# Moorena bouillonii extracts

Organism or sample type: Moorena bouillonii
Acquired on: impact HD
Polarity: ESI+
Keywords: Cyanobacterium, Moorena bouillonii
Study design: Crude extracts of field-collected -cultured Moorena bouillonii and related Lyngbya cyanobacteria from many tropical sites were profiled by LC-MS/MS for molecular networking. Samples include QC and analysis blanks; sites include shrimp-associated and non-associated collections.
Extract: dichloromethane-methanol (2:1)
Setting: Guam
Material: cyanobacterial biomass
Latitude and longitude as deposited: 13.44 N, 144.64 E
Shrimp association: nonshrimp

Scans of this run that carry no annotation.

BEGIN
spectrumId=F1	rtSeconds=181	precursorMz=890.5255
763.486 10%
762.482 25%
635.379 4%
519.354 5%
502.328 8%
501.342 9%
392.248 4%
391.244 4%
390.240 24%
389.237 100%
343.194 4%
340.252 7%
290.121 8%
262.130 9%
234.133 12%
142.063 4%
134.072 7%
100.083 27%
END

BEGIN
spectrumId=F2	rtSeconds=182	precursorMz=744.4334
744.430 100%
686.412 8%
685.412 30%
684.409 74%
626.397 9%
625.391 41%
624.387 93%
565.369 31%
564.366 70%
532.339 12%
468.296 9%
404.256 13%
403.253 65%
276.147 13%
248.152 21%
142.063 8%
120.055 11%
100.083 38%
END

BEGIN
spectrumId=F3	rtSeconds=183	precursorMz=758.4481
758.447 100%
700.431 9%
699.429 35%
698.425 79%
640.410 8%
639.406 37%
638.403 85%
613.371 7%
580.388 4%
579.384 20%
578.381 51%
554.353 8%
553.349 23%
546.354 5%
494.330 9%
493.327 30%
322.192 8%
308.176 8%
END

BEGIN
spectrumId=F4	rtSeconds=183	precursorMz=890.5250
763.486 11%
762.482 21%
635.380 3%
550.324 4%
519.352 5%
502.327 7%
501.342 9%
403.252 4%
392.249 4%
390.240 25%
389.237 100%
340.250 8%
290.120 8%
262.130 10%
234.133 9%
134.072 7%
120.055 4%
100.083 33%
END

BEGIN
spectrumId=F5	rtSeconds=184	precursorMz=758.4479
758.447 100%
700.432 8%
699.429 36%
698.425 80%
640.410 8%
639.407 37%
638.403 88%
613.371 7%
580.388 4%
579.384 21%
578.381 54%
554.352 8%
553.349 24%
546.354 5%
494.330 10%
493.326 31%
322.192 8%
308.176 8%
END

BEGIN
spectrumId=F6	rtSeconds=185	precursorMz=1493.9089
760.454 11%
759.451 41%
758.447 100%
699.430 6%
698.426 15%
638.403 6%
END

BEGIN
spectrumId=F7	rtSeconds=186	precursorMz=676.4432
421.303 52%
322.192 66%
308.175 100%
227.164 61%
219.122 34%
205.105 52%
201.146 33%
185.113 42%
177.108 39%
175.127 54%
173.112 94%
171.096 52%
161.111 84%
159.095 75%
147.094 45%
133.077 53%
119.058 41%
105.042 32%
END

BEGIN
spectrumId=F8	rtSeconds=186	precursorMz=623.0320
623.032 100%
558.016 27%
541.008 10%
540.004 83%
478.986 4%
477.986 33%
475.991 19%
457.980 5%
455.983 16%
415.967 12%
413.971 10%
395.962 4%
393.965 17%
353.948 4%
351.952 6%
331.944 9%
289.932 5%
END

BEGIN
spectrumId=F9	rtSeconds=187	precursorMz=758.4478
758.447 100%
700.431 9%
699.429 36%
698.425 82%
640.408 8%
639.407 38%
638.403 91%
579.384 21%
578.381 54%
554.351 9%
553.349 24%
494.330 10%
493.326 32%
437.307 11%
324.218 18%
322.192 8%
308.175 8%
211.127 8%
END

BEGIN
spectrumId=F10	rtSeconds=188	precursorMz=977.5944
545.368 6%
437.307 5%
336.227 22%
335.224 100%
324.219 5%
223.136 7%
222.133 53%
END

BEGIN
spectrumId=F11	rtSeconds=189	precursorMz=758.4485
758.448 92%
699.429 32%
698.426 73%
639.407 34%
638.403 81%
628.408 14%
579.385 19%
578.382 50%
553.349 24%
494.330 9%
493.326 28%
438.311 17%
437.308 64%
325.222 20%
324.219 100%
211.127 42%
196.115 12%
126.029 19%
END

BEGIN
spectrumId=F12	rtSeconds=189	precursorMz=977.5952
545.368 6%
437.308 5%
336.227 22%
335.224 100%
324.219 5%
223.136 7%
222.133 51%
END

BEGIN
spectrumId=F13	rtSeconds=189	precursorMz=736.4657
556.398 35%
524.371 57%
421.305 62%
403.294 31%
322.192 88%
308.175 100%
227.164 52%
219.122 28%
205.105 32%
201.146 27%
177.107 27%
175.128 46%
173.112 54%
171.096 28%
161.111 53%
159.095 40%
147.094 33%
133.076 38%
END

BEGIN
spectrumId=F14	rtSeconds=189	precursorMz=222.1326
222.135 4%
162.070 10%
147.046 4%
141.055 7%
109.074 39%
107.057 9%
105.041 5%
96.059 7%
95.056 100%
94.047 4%
93.040 18%
91.023 11%
81.038 36%
81.001 5%
79.022 14%
67.020 37%
65.004 5%
58.030 4%
END

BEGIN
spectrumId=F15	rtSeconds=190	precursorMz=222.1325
162.069 12%
144.056 4%
141.055 8%
140.047 4%
121.039 4%
109.074 36%
107.057 9%
96.060 5%
95.056 100%
95.021 3%
93.040 12%
91.024 10%
81.038 47%
79.022 13%
67.020 53%
65.002 3%
58.031 3%
END

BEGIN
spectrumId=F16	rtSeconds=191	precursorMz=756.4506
699.429 5%
698.425 14%
639.407 6%
638.403 16%
629.410 6%
628.408 14%
578.381 8%
438.311 18%
437.308 65%
325.222 20%
324.219 100%
274.132 7%
212.131 6%
211.127 40%
196.115 10%
195.131 5%
142.063 7%
126.029 18%
END

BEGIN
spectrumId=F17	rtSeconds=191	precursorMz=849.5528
545.368 3%
336.227 22%
335.224 100%
274.132 5%
223.136 10%
222.133 66%
194.136 4%
END

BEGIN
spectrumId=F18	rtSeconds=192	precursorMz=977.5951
545.368 6%
437.307 5%
336.227 21%
335.224 100%
324.219 5%
223.136 8%
222.133 55%
END

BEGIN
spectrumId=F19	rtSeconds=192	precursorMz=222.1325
162.070 18%
147.043 6%
141.054 8%
117.044 3%
109.073 42%
107.057 9%
105.038 3%
96.059 4%
95.055 100%
93.040 13%
91.023 6%
81.038 43%
79.021 17%
77.005 4%
69.035 5%
67.021 43%
65.005 6%
END

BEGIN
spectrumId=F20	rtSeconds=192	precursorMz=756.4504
699.430 7%
698.425 16%
639.407 7%
638.403 20%
629.412 6%
628.407 15%
578.381 10%
438.311 18%
437.307 68%
325.222 21%
324.219 100%
274.131 7%
212.130 5%
211.127 43%
196.115 11%
142.063 7%
126.029 18%
98.031 5%
END

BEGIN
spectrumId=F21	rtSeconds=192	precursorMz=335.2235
296.247 4%
278.272 5%
223.136 16%
222.133 100%
195.140 3%
194.135 28%
109.074 20%
95.056 24%
93.040 3%
81.038 4%
67.020 6%
END

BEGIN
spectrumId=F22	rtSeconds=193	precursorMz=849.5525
545.369 4%
336.228 21%
335.224 100%
274.131 5%
223.136 10%
222.133 66%
194.136 4%
END

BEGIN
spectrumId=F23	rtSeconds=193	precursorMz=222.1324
162.068 22%
144.057 4%
141.055 4%
140.045 3%
134.070 6%
124.056 4%
109.074 32%
107.056 7%
105.040 5%
103.026 5%
96.060 6%
95.056 100%
93.038 9%
91.024 8%
81.039 35%
79.022 15%
67.020 38%
58.029 6%
END

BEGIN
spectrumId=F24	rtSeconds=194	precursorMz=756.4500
699.429 6%
698.425 17%
639.406 8%
638.403 21%
629.409 6%
628.406 14%
578.380 11%
493.326 6%
438.310 17%
437.307 65%
325.221 20%
324.218 100%
274.131 7%
212.130 5%
211.127 45%
196.115 11%
142.063 6%
126.029 19%
END

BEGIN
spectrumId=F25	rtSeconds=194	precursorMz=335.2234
335.226 3%
333.231 4%
296.246 5%
278.271 6%
223.135 10%
222.133 100%
207.081 4%
195.139 4%
194.136 21%
145.079 3%
109.073 22%
105.042 3%
95.056 29%
88.081 3%
81.038 5%
67.020 3%
END

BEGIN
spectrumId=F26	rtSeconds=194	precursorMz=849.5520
545.368 3%
336.227 21%
335.224 100%
274.131 5%
223.136 10%
222.133 69%
194.135 4%
END

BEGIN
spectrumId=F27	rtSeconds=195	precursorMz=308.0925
276.077 9%
274.085 7%
244.085 4%
233.091 3%
174.035 5%
157.025 6%
156.022 62%
153.038 7%
152.035 100%
151.028 4%
146.037 13%
129.026 9%
128.024 87%
122.034 9%
106.037 20%
94.035 4%
END

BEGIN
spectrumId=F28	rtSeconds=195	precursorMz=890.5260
616.371 5%
615.368 12%
516.340 7%
488.266 3%
405.259 4%
404.256 27%
403.253 100%
360.220 3%
277.151 3%
276.147 15%
276.104 5%
249.154 3%
248.151 19%
142.063 7%
120.055 7%
100.083 34%
END

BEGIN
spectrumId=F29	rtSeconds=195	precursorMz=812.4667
812.465 55%
727.412 8%
697.401 5%
685.364 7%
600.310 6%
571.301 8%
570.299 20%
485.244 11%
431.199 9%
308.158 19%
290.146 14%
243.156 14%
213.143 31%
182.098 12%
157.083 10%
156.080 100%
128.082 29%
100.083 7%
END

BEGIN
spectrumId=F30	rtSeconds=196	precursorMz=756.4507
699.429 13%
698.425 37%
639.407 15%
638.402 46%
628.405 12%
579.385 8%
578.382 26%
553.347 11%
493.325 10%
438.311 14%
437.307 59%
432.202 7%
431.199 35%
325.222 24%
324.218 100%
211.127 41%
196.115 10%
126.029 18%
END

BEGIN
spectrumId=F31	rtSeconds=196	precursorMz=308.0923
276.077 10%
274.085 6%
244.084 4%
174.034 5%
157.025 5%
156.022 58%
153.038 8%
152.035 99%
151.028 3%
146.037 13%
135.031 3%
129.027 10%
128.024 100%
122.034 10%
106.037 21%
94.035 4%
END

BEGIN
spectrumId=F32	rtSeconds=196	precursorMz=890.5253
763.486 3%
762.482 7%
616.372 4%
615.369 11%
516.341 6%
488.267 3%
405.259 4%
404.256 27%
403.253 100%
360.220 3%
326.234 3%
290.121 4%
276.147 15%
276.104 4%
248.150 18%
142.062 6%
120.054 6%
100.083 33%
END

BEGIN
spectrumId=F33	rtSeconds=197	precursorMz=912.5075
912.507 100%
910.501 2%
756.469 1%
637.350 1%
536.326 1%
535.323 3%
531.383 1%
530.378 1%
505.360 1%
431.201 1%
393.145 1%
END

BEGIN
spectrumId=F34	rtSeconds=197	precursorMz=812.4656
812.465 53%
727.411 9%
685.365 7%
600.307 7%
571.304 5%
570.298 18%
505.358 5%
485.244 10%
431.198 15%
308.158 16%
290.146 12%
243.155 11%
213.143 29%
182.098 14%
157.083 9%
156.080 100%
128.082 30%
100.083 6%
END

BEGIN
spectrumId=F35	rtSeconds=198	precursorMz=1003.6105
658.454 4%
545.368 6%
437.307 4%
336.227 21%
335.224 100%
324.219 4%
223.136 7%
222.133 48%
END

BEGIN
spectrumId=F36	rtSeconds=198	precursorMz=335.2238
333.233 3%
278.273 4%
223.135 12%
222.132 100%
194.135 21%
194.045 6%
182.043 15%
137.073 3%
121.074 3%
109.073 22%
105.041 4%
95.056 22%
93.040 3%
81.038 5%
67.020 4%
END

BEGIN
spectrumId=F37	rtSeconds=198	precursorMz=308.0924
276.077 10%
274.084 8%
244.083 3%
174.035 4%
157.025 5%
156.022 60%
153.039 6%
152.035 100%
151.027 4%
146.037 11%
129.026 9%
128.024 86%
122.034 9%
106.037 18%
94.035 4%
END

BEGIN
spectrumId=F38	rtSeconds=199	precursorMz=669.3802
650.344 7%
516.322 14%
515.320 42%
485.225 8%
402.233 21%
325.222 16%
324.218 82%
305.174 8%
255.156 23%
220.080 31%
211.127 28%
196.115 17%
195.130 9%
192.083 18%
154.137 7%
143.066 7%
142.063 100%
114.064 40%
END

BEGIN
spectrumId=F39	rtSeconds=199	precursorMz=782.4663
629.410 11%
628.407 26%
438.310 22%
437.307 88%
431.199 3%
377.259 3%
325.222 21%
324.218 100%
305.175 4%
274.131 10%
212.130 4%
211.127 36%
196.115 13%
195.131 3%
142.062 9%
126.030 14%
98.031 3%
86.065 3%
END

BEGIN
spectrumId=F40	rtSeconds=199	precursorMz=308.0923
276.077 10%
274.085 7%
244.084 4%
233.091 3%
174.035 5%
157.025 6%
156.022 63%
153.039 7%
152.036 100%
151.028 3%
146.037 14%
129.026 9%
128.024 95%
122.034 10%
106.037 22%
94.035 3%
END

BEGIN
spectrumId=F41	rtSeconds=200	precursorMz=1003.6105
658.454 4%
545.368 6%
437.307 4%
336.227 21%
335.224 100%
324.219 3%
223.136 6%
222.133 45%
END

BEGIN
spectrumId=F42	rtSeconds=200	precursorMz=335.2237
333.233 7%
278.273 5%
255.197 4%
223.136 11%
222.132 100%
194.135 26%
194.044 5%
182.044 11%
151.089 4%
109.074 22%
105.043 5%
95.056 24%
93.040 6%
91.024 6%
88.081 4%
81.038 7%
79.022 4%
67.020 5%
END

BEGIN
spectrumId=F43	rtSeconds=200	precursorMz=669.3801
516.322 15%
515.320 40%
485.226 8%
402.233 20%
401.184 7%
325.223 16%
324.219 82%
274.131 8%
255.157 24%
236.059 10%
220.080 30%
211.127 27%
196.115 16%
195.131 9%
192.084 16%
143.066 7%
142.063 100%
114.064 39%
END

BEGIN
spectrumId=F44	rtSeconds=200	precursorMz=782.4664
629.409 11%
628.408 27%
439.312 3%
438.310 23%
437.308 81%
325.221 19%
324.219 100%
305.174 4%
274.132 9%
212.130 4%
211.127 35%
196.115 11%
195.130 4%
142.063 9%
126.029 14%
98.031 4%
END

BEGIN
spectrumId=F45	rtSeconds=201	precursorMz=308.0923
276.077 10%
274.085 7%
244.084 4%
174.035 5%
157.026 6%
156.022 60%
153.038 6%
152.036 100%
151.028 4%
146.037 12%
129.026 11%
128.024 97%
122.034 9%
106.037 22%
94.035 4%
END

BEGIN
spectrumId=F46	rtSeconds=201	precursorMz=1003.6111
658.455 4%
545.368 6%
437.307 4%
336.227 21%
335.224 100%
324.219 3%
223.136 6%
222.133 45%
END

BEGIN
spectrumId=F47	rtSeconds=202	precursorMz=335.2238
286.149 8%
278.272 5%
223.135 10%
222.132 100%
194.135 33%
194.045 10%
190.050 4%
182.044 17%
137.071 5%
131.060 6%
119.058 4%
109.073 23%
107.057 9%
105.042 9%
95.056 27%
93.039 6%
91.024 7%
67.020 4%
END

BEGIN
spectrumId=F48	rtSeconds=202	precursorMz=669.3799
516.323 13%
515.320 38%
485.228 12%
402.232 18%
401.186 15%
400.199 17%
364.273 10%
325.221 16%
324.218 81%
255.157 26%
236.058 26%
220.081 29%
211.127 31%
196.114 18%
195.131 10%
192.084 19%
142.063 100%
114.064 40%
END

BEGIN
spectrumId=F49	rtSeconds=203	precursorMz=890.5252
764.489 5%
763.486 19%
762.482 39%
503.328 13%
502.325 44%
487.325 12%
403.253 11%
390.240 26%
389.237 100%
343.193 9%
326.234 16%
290.120 13%
276.147 26%
248.150 16%
227.160 5%
134.072 13%
120.054 6%
86.065 16%
END

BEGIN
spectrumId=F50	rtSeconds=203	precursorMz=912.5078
912.507 100%
637.351 1%
595.383 1%
530.378 1%
END

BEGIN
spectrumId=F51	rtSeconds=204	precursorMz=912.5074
912.508 100%
595.383 1%
END

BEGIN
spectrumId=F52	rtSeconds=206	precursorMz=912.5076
912.508 100%
637.350 1%
595.384 1%
END

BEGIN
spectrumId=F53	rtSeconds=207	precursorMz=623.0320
623.032 100%
558.015 27%
541.007 10%
540.005 83%
477.985 30%
475.990 18%
457.980 5%
455.983 16%
415.967 12%
413.972 12%
393.965 18%
353.947 4%
351.952 7%
331.944 9%
289.931 5%
200.019 6%
184.023 10%
182.008 4%
END

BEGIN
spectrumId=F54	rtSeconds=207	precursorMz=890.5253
764.490 5%
763.485 18%
762.482 37%
601.396 5%
503.328 17%
502.325 52%
487.324 11%
390.240 26%
389.237 100%
343.193 10%
326.234 16%
290.121 13%
277.150 5%
276.147 30%
248.150 18%
134.072 12%
120.055 6%
86.065 18%
END

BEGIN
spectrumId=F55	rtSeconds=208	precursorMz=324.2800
324.279 15%
200.146 26%
198.131 10%
184.150 21%
182.134 43%
154.101 8%
140.083 9%
128.082 15%
119.059 11%
114.064 20%
109.073 25%
107.057 13%
95.056 44%
93.039 20%
91.024 10%
81.038 14%
79.022 9%
72.011 100%
END

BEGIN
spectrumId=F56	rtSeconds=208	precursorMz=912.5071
912.507 100%
637.352 1%
595.383 1%
531.384 1%
530.378 1%
END

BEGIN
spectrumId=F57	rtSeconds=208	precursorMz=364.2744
235.134 15%
234.131 100%
233.080 7%
215.069 11%
205.085 7%
117.043 3%
END

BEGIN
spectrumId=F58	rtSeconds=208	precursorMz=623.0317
623.031 100%
558.014 26%
541.007 10%
540.004 74%
477.986 28%
475.991 15%
457.979 5%
455.983 14%
415.967 9%
413.971 9%
393.963 15%
351.952 6%
331.944 8%
291.927 3%
289.931 4%
200.020 4%
184.023 6%
END

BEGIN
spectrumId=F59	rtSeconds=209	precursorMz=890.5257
763.486 24%
762.483 46%
601.397 6%
503.328 26%
502.325 71%
487.324 11%
403.254 8%
390.240 25%
389.237 100%
374.236 6%
343.192 11%
326.234 19%
290.121 15%
276.147 37%
248.150 19%
227.160 7%
134.072 16%
86.065 20%
END

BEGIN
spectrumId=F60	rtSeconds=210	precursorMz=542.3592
508.349 21%
339.198 27%
337.183 17%
321.188 17%
309.187 19%
303.220 19%
301.205 19%
285.208 27%
218.101 20%
198.094 17%
180.083 19%
170.133 100%
161.074 18%
153.105 85%
149.038 19%
135.019 20%
121.038 29%
84.050 27%
END

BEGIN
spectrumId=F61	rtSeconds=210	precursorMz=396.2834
396.284 5%
269.177 11%
227.127 16%
213.111 18%
199.094 6%
188.096 15%
187.093 100%
171.060 14%
END

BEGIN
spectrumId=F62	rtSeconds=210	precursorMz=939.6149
545.367 4%
437.307 4%
336.227 23%
335.224 100%
324.219 5%
223.136 9%
222.133 63%
194.135 3%
END

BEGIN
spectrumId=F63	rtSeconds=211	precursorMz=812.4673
812.467 47%
810.487 32%
727.413 8%
685.365 5%
600.312 6%
570.299 12%
485.246 5%
418.267 4%
404.255 4%
403.253 5%
308.158 6%
243.156 7%
213.143 31%
182.098 14%
157.084 9%
156.080 100%
128.082 26%
100.083 12%
END

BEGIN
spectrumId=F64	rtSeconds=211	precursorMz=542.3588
503.350 14%
502.350 15%
339.201 20%
309.188 15%
303.221 15%
301.204 15%
285.209 18%
258.100 17%
205.104 16%
198.096 19%
188.145 22%
180.082 31%
170.133 100%
153.105 64%
121.039 15%
117.043 15%
111.017 18%
84.049 17%
END

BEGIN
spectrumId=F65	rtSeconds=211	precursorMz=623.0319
623.032 100%
621.380 4%
620.377 5%
558.015 24%
541.008 9%
540.004 73%
478.986 4%
477.986 28%
475.990 17%
457.979 4%
455.983 15%
415.967 10%
413.971 10%
393.964 16%
353.947 4%
351.952 7%
331.945 8%
289.932 4%
END

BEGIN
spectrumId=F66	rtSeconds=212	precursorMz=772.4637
772.463 100%
714.448 8%
713.444 32%
712.441 83%
654.422 7%
653.422 34%
652.419 79%
593.399 17%
592.396 44%
567.365 19%
508.344 7%
507.341 22%
451.322 8%
418.267 10%
375.243 13%
338.234 10%
322.192 8%
308.175 8%
END

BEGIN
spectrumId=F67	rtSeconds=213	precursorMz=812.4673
812.466 45%
810.486 33%
727.415 8%
600.310 5%
570.299 11%
485.245 6%
419.271 5%
418.266 11%
404.256 7%
403.252 5%
308.158 6%
243.155 9%
213.143 29%
182.098 14%
157.083 9%
156.080 100%
128.082 27%
100.083 12%
END

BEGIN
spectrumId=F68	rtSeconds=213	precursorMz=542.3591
375.165 17%
339.198 25%
337.183 19%
266.162 33%
258.099 20%
222.133 18%
205.105 21%
198.094 36%
194.101 20%
188.146 24%
180.082 50%
170.133 100%
153.105 86%
131.061 17%
121.039 21%
111.017 21%
96.999 17%
84.049 19%
END

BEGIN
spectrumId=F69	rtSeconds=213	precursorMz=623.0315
623.032 100%
621.377 4%
620.377 10%
558.015 26%
541.008 10%
540.004 80%
477.986 29%
475.991 16%
457.980 5%
455.983 14%
415.967 12%
413.971 10%
393.964 17%
351.952 6%
331.944 9%
289.932 5%
END

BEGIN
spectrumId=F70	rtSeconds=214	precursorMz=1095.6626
1095.662 100%
1093.646 2%
1082.652 2%
1081.646 3%
1067.628 1%
1051.663 1%
582.352 1%
568.342 1%
566.357 1%
535.323 1%
531.382 1%
530.381 1%
327.200 1%
326.198 4%
295.172 1%
294.170 1%
213.107 1%
144.043 1%
END

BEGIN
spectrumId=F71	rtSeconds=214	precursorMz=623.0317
623.031 100%
621.381 4%
620.377 8%
558.015 25%
541.007 8%
540.004 81%
477.985 29%
475.990 16%
457.980 4%
455.984 14%
415.966 10%
413.970 11%
393.964 16%
351.951 6%
331.944 9%
289.933 5%
END

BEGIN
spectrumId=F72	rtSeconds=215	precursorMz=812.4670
812.467 44%
810.485 37%
727.413 10%
683.386 5%
600.312 6%
598.329 5%
570.299 12%
485.243 6%
404.255 9%
403.252 6%
308.158 7%
243.155 7%
213.143 30%
182.098 17%
157.084 9%
156.080 100%
128.082 29%
100.083 16%
END

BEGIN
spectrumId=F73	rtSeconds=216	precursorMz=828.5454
675.489 6%
674.486 13%
562.404 7%
561.400 20%
449.315 9%
448.312 30%
336.227 16%
335.224 75%
223.136 14%
222.133 100%
196.115 9%
194.136 5%
END

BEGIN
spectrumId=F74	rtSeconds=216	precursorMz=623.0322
623.032 100%
620.376 7%
558.016 25%
541.007 10%
540.004 82%
477.985 32%
475.990 18%
457.979 5%
455.983 15%
415.967 10%
413.972 11%
395.960 4%
393.964 18%
353.947 4%
351.952 7%
331.944 9%
289.932 5%
END
